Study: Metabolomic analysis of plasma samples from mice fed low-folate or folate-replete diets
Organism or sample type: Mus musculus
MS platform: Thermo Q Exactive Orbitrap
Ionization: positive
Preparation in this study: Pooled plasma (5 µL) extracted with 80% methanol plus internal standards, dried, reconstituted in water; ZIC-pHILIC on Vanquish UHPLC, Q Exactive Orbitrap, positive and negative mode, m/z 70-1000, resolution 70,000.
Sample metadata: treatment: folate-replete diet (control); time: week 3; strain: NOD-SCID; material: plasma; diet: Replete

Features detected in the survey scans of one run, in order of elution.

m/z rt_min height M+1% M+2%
188.141 6.33 3.8e5 - -
780.550 6.33 2.6e5 - -
496.340 6.33 2.4e5 - -
734.567 6.33 2.4e5 - -
421.200 6.33 2.0e5 - -
81.045 6.33 2.0e5 - -
213.113 6.33 1.5e5 - -
123.040 6.33 1.4e5 - -
366.210 6.33 1.3e5 - -
806.567 6.35 8.1e5 49 -
199.181 6.35 4.3e5 - -
151.058 6.35 3.7e5 - -
150.052 6.35 3.6e5 - -
84.081 6.35 2.2e5 - -
832.582 6.35 2.2e5 - -
291.155 6.35 1.9e5 - -
158.076 6.35 1.6e5 - -
188.078 6.37 8.4e5 - -
188.059 6.37 6.0e5 - -
253.006 6.37 3.5e5 - -
212.081 6.37 3.5e5 - -
87.026 6.37 3.1e5 - -
165.095 6.37 2.6e5 - -
460.148 6.37 2.6e5 - -
211.980 6.37 2.3e5 - -
74.023 6.37 1.9e5 - -
151.055 6.37 1.7e5 - -
268.139 6.37 1.6e5 - -
91.040 6.37 1.6e5 - -
99.055 6.37 1.5e5 - -
176.114 6.37 1.4e5 - -
188.041 6.37 1.4e5 - -
255.005 6.37 1.1e5 - -
761.586 6.39 8.5e5 34 -
834.599 6.39 7.1e5 58 -
212.087 6.39 6.9e5 - -
812.612 6.39 6.8e5 - -
189.068 6.39 6.3e5 - -
140.044 6.39 5.6e5 - -
155.075 6.39 2.5e5 - -
